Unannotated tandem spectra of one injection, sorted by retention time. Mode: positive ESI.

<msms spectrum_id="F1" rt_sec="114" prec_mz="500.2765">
<mz>500.2795 500.2732 482.2827 359.2498 482.2517 163.1475 197.1394 414.9005 414.9839</mz>
<RelativeIntensity>100 78 14 7 7 3 3 3 3</RelativeIntensity>
</msms>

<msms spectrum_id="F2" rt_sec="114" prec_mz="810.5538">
<mz>810.5474 810.5555 317.2443 323.1857 688.8533 704.3211 706.8544 706.9446 707.6097 717.5856 717.6385 728.7294</mz>
<RelativeIntensity>100 56 4 4 4 4 4 4 4 4 4 4</RelativeIntensity>
</msms>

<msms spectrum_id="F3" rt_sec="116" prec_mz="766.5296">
<mz>766.5262 766.5340 749.4923 89.0572 299.1828 387.2252 488.1450 642.8375 683.2820 687.8063 701.9815 704.2856 704.8294 707.1044 713.3284 722.5049</mz>
<RelativeIntensity>100 93 7 3 3 3 3 3 3 3 3 3 3 3 3 3</RelativeIntensity>
</msms>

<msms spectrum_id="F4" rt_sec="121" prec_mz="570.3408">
<mz>570.3374 553.4116</mz>
<RelativeIntensity>100 21</RelativeIntensity>
</msms>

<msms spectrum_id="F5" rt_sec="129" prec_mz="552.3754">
<mz>494.3222 494.3316 494.3159 552.3699 552.3765 494.3002 494.3065</mz>
<RelativeIntensity>100 90 79 42 42 26 26</RelativeIntensity>
</msms>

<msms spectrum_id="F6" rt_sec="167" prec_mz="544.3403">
<mz>544.3391 544.3456 59.0635 59.0733 58.8877 265.9271 367.2257 378.1302</mz>
<RelativeIntensity>100 100 13 8 4 4 4 4</RelativeIntensity>
</msms>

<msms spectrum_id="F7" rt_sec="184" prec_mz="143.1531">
<mz>143.1553 143.1519 84.0824 83.0002 101.1064 82.9976 101.1107 102.0876 102.0948 83.0066 84.0798 101.0056 101.0326 125.0232</mz>
<RelativeIntensity>100 47 20 13 13 10 10 10 10 7 7 7 7 7</RelativeIntensity>
</msms>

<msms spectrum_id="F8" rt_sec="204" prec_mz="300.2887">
<mz>300.2885 283.1733 283.1805 283.1662 283.1876 89.0611 133.0808 177.1095 283.2518</mz>
<RelativeIntensity>100 69 65 38 27 8 8 8 8</RelativeIntensity>
</msms>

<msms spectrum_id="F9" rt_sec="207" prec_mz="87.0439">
<mz>87.0434 59.0641 59.0500 59.0543</mz>
<RelativeIntensity>100 25 24 12</RelativeIntensity>
</msms>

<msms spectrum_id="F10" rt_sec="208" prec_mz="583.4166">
<mz>583.4095 583.4197 565.3987 565.4121 377.2402 523.1749 581.6396 59.0640 566.4070 576.9332</mz>
<RelativeIntensity>100 79 15 15 10 10 10 5 5 5</RelativeIntensity>
</msms>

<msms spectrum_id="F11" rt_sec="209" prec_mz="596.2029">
<mz>596.2082 596.2013 59.0662 59.0619 579.0936</mz>
<RelativeIntensity>100 96 24 16 8</RelativeIntensity>
</msms>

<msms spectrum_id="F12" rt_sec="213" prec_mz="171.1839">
<mz>89.0693 72.0482 171.1826 58.0296 72.0434 93.0614</mz>
<RelativeIntensity>100 49 49 24 24 24</RelativeIntensity>
</msms>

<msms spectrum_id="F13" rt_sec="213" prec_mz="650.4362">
<mz>650.4401 650.4293 184.0661 544.1340 565.3643 576.3795 588.7583 590.2574 591.1812 597.4016 598.1650</mz>
<RelativeIntensity>100 58 5 5 5 5 5 5 5 5 5</RelativeIntensity>
</msms>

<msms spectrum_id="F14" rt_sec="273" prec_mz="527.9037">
<mz>527.9029 527.9094 519.3901 519.4030 519.3708 392.7469 519.8958 526.2681 99.1241</mz>
<RelativeIntensity>100 72 24 17 10 7 7 7 3</RelativeIntensity>
</msms>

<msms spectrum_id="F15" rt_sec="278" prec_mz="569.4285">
<mz>569.4227 569.4362 569.4294 552.4507 477.3635</mz>
<RelativeIntensity>100 78 74 15 7</RelativeIntensity>
</msms>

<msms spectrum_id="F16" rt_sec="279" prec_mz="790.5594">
<mz>790.5541 790.5700 790.5621 349.2717</mz>
<RelativeIntensity>100 84 61 5</RelativeIntensity>
</msms>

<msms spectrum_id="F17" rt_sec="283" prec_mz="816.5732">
<mz>816.5736 816.5655 798.5502 798.5701 798.5821 798.5941 798.5621 798.5422 780.5660 798.5342 780.5463</mz>
<RelativeIntensity>100 85 31 28 28 28 24 21 14 14 10</RelativeIntensity>
</msms>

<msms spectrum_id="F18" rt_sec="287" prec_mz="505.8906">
<mz>505.8904 497.3843 497.3781 497.3717 362.7224 488.8692 497.3591 497.8950 504.3217 89.0571</mz>
<RelativeIntensity>100 31 26 16 10 10 10 10 10 5</RelativeIntensity>
</msms>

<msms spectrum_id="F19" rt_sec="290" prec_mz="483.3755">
<mz>483.3769 483.3707 474.8599 474.8660 474.8814 466.3545 466.3819 474.8445 475.3588 340.2182</mz>
<RelativeIntensity>100 65 22 15 12 9 9 9 9 6</RelativeIntensity>
</msms>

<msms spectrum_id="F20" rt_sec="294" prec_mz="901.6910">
<mz>901.6984 275.1428 466.9354 823.5706</mz>
<RelativeIntensity>100 5 5 5</RelativeIntensity>
</msms>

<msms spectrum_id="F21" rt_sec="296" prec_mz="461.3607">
<mz>461.3675 461.3584 452.8490 452.8580 453.3452 318.2005 177.1076 452.8250 84.0898</mz>
<RelativeIntensity>100 55 50 28 22 17 11 11 5</RelativeIntensity>
</msms>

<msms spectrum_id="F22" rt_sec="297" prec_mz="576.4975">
<mz>576.4904 576.4972 279.2279 279.2397 559.4661 279.2350 559.4761 559.4828 279.2209 559.4494</mz>
<RelativeIntensity>100 65 34 31 27 24 20 17 14 14</RelativeIntensity>
</msms>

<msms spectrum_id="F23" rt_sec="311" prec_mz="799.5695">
<mz>799.5698 781.5424 781.5504 781.5740 781.5662 781.5345 184.0699</mz>
<RelativeIntensity>100 20 20 20 17 14 3</RelativeIntensity>
</msms>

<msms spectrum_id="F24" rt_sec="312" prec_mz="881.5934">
<mz>881.6024 881.5898 57.0789 609.6990</mz>
<RelativeIntensity>100 45 5 5</RelativeIntensity>
</msms>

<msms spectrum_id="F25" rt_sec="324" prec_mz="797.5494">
<mz>797.5408 797.5488 779.5523 779.5168 779.5444 779.5286 766.6943 184.0716</mz>
<RelativeIntensity>100 95 39 25 25 20 10 5</RelativeIntensity>
</msms>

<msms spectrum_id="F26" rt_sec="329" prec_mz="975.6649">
<mz>975.6752 975.6619 975.6531 972.6852 972.6104 75.0103 871.7593 885.0924 913.8209</mz>
<RelativeIntensity>100 89 77 12 11 6 6 6 6</RelativeIntensity>
</msms>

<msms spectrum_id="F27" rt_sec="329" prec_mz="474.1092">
<mz>474.1063 474.1155 172.1171 116.0551 162.0048 281.9143 344.9805 387.9148 388.8922 411.8572 413.9530 414.1830 416.2732</mz>
<RelativeIntensity>100 74 21 5 5 5 5 5 5 5 5 5 5</RelativeIntensity>
</msms>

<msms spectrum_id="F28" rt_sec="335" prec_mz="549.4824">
<mz>549.4824 540.9050 540.8919 541.3948</mz>
<RelativeIntensity>100 33 22 17</RelativeIntensity>
</msms>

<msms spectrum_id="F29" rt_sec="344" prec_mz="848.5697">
<mz>848.5610 848.5733 830.5768 790.5316</mz>
<RelativeIntensity>100 84 31 16</RelativeIntensity>
</msms>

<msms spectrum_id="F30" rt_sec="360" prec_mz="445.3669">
<mz>445.3644 59.0610 179.0727 289.2931 307.2975 427.3529 428.3553 429.0750</mz>
<RelativeIntensity>100 38 24 24 24 24 24 24</RelativeIntensity>
</msms>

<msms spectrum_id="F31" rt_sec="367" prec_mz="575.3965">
<mz>575.3965 511.9087 59.0609 59.0674 369.3509 411.2701 489.2761</mz>
<RelativeIntensity>100 6 6 6 3 3 3</RelativeIntensity>
</msms>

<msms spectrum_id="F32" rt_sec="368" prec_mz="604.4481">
<mz>604.4432 604.4502 88.1078</mz>
<RelativeIntensity>100 100 6</RelativeIntensity>
</msms>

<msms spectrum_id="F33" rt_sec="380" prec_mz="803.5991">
<mz>803.6016 785.5959 785.5801 785.5682 785.6078 785.6198 785.5524 772.3503</mz>
<RelativeIntensity>100 89 83 72 50 33 22 11</RelativeIntensity>
</msms>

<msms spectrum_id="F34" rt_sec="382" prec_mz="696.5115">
<mz>696.5182 265.1961</mz>
<RelativeIntensity>100 5</RelativeIntensity>
</msms>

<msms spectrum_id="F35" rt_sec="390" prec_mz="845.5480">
<mz>845.5524 845.5441 744.1594 786.4704 574.7856</mz>
<RelativeIntensity>100 80 13 13 6</RelativeIntensity>
</msms>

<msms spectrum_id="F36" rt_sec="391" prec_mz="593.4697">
<mz>593.4783 584.9353 221.1395 584.9182</mz>
<RelativeIntensity>100 22 17 11</RelativeIntensity>
</msms>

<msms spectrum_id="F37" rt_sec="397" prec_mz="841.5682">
<mz>841.5779 841.5697 841.5574 818.5508 823.5912 59.0619</mz>
<RelativeIntensity>100 85 48 9 9 5</RelativeIntensity>
</msms>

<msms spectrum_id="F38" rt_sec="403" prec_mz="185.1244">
<mz>185.1261 84.0798 84.0875 125.0233 58.0675</mz>
<RelativeIntensity>100 44 28 28 14</RelativeIntensity>
</msms>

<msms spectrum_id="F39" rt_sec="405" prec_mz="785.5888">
<mz>785.6003 785.5845 767.5872 783.1469 767.5637 126.0901</mz>
<RelativeIntensity>100 85 16 11 10 5</RelativeIntensity>
</msms>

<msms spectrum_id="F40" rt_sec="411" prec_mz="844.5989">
<mz>844.6015 844.5933 810.5908 752.5097 826.5824 184.0702</mz>
<RelativeIntensity>100 93 33 16 16 8</RelativeIntensity>
</msms>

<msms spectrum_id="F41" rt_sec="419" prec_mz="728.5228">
<mz>728.5187 728.5301 184.0700 711.5756</mz>
<RelativeIntensity>100 89 7 5</RelativeIntensity>
</msms>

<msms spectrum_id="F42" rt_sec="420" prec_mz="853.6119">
<mz>853.6177 835.5961 835.6124 835.5838 184.0682</mz>
<RelativeIntensity>100 36 21 16 5</RelativeIntensity>
</msms>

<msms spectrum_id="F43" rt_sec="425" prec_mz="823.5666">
<mz>823.5576 823.5779 823.5657 805.5370 805.5571 805.5210 126.0915</mz>
<RelativeIntensity>100 91 91 13 13 6 3</RelativeIntensity>
</msms>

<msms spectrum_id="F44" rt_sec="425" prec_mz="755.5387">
<mz>755.5306 755.5384 693.9225 59.0619 175.1426 624.4645 633.1127 635.2369 649.8813 667.9788 671.6061</mz>
<RelativeIntensity>100 68 7 3 3 3 3 3 3 3 3</RelativeIntensity>
</msms>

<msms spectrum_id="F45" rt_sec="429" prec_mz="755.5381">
<mz>755.5343 755.5460 184.0699 128.0698 649.7983 649.9856 663.8040 693.6693 702.7001</mz>
<RelativeIntensity>100 54 7 3 3 3 3 3 3</RelativeIntensity>
</msms>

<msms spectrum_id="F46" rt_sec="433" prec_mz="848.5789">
<mz>848.5846 848.5764 787.0386 311.1584</mz>
<RelativeIntensity>100 48 9 5</RelativeIntensity>
</msms>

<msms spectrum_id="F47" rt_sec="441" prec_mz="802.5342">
<mz>802.5365 802.5245 802.5445 780.5352 181.0823</mz>
<RelativeIntensity>100 78 50 14 4</RelativeIntensity>
</msms>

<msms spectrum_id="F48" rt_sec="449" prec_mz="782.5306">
<mz>782.5374 697.5301 697.5114 764.5675</mz>
<RelativeIntensity>100 25 16 16</RelativeIntensity>
</msms>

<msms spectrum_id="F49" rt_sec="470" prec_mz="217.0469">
<mz>158.0128 158.0093 158.0181 158.0039 98.9753 217.0473 111.1183 157.0216 199.1621 58.0706</mz>
<RelativeIntensity>100 83 58 41 33 33 16 16 16 8</RelativeIntensity>
</msms>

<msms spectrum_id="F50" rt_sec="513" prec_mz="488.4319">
<mz>430.3726 488.4363 488.4301 430.3814 430.3932 430.3609 361.2180 406.7758 59.0621 59.0675</mz>
<RelativeIntensity>100 66 62 52 23 15 4 4 4 4</RelativeIntensity>
</msms>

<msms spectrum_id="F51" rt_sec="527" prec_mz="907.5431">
<mz>806.5561 907.5364 806.5681 907.5492 806.5400 806.5480 807.5595 807.5394 865.6423</mz>
<RelativeIntensity>100 80 78 44 44 39 30 26 22</RelativeIntensity>
</msms>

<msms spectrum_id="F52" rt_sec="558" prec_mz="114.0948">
<mz>114.0915 56.0495 67.0534 69.0017 69.0100 70.0680 72.0522 72.0858 79.0554 86.0934 86.1052 96.0775</mz>
<RelativeIntensity>100 5 5 5 5 5 5 5 5 5 5 5</RelativeIntensity>
</msms>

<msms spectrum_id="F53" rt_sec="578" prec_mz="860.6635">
<mz>860.6302 860.6054 860.6510 860.6178 860.6675 860.6758 860.5971 860.5101 860.5764 860.5018 860.5184 860.5308 860.5391 860.4810 860.5474</mz>
<RelativeIntensity>100 80 76 67 66 57 54 37 26 26 26 26 22 18 18</RelativeIntensity>
</msms>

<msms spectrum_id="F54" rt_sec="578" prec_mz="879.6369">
<mz>879.6306 821.6028 879.6432 821.5785 821.5704 821.5906 821.5623 821.6109 821.5542 821.6190 821.4408 781.5798</mz>
<RelativeIntensity>100 90 68 64 64 64 41 41 32 18 9 9</RelativeIntensity>
</msms>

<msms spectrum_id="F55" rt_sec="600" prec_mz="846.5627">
<mz>846.5604 788.5769 788.5967</mz>
<RelativeIntensity>100 23 23</RelativeIntensity>
</msms>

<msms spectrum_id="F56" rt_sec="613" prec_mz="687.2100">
<mz>663.4443 663.4625 663.4370 687.2101 607.3889</mz>
<RelativeIntensity>100 86 58 58 28</RelativeIntensity>
</msms>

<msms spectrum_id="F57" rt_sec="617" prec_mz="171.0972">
<mz>171.0999 171.0944 89.0684 72.0474 89.0737 83.0905 153.0513 153.0933</mz>
<RelativeIntensity>100 62 46 23 23 15 15 15</RelativeIntensity>
</msms>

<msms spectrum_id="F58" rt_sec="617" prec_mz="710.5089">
<mz>710.5089 710.5164 710.5014 569.5380 569.5313 569.5178 369.3594</mz>
<RelativeIntensity>100 97 52 20 16 8 4</RelativeIntensity>
</msms>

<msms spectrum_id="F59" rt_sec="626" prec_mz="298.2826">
<mz>298.2816 298.2865 248.2518 266.2489 248.2384 248.2451 266.2604 136.1216 144.1084 214.1881 256.1293 256.9643 265.2493 57.0736 263.2052 263.2419 266.2212</mz>
<RelativeIntensity>100 72 22 22 17 17 17 11 11 11 11 11 11 5 5 5 5</RelativeIntensity>
</msms>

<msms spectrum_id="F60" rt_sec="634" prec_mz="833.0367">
<mz>745.5761</mz>
<RelativeIntensity>100</RelativeIntensity>
</msms>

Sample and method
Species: Homo sapiens
Preparation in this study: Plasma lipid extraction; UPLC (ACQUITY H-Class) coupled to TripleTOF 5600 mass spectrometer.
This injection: clinical group: healthy control; material: plasma
Project: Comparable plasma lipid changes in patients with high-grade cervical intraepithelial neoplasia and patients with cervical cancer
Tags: Cervical cancer, Lipid metabolism
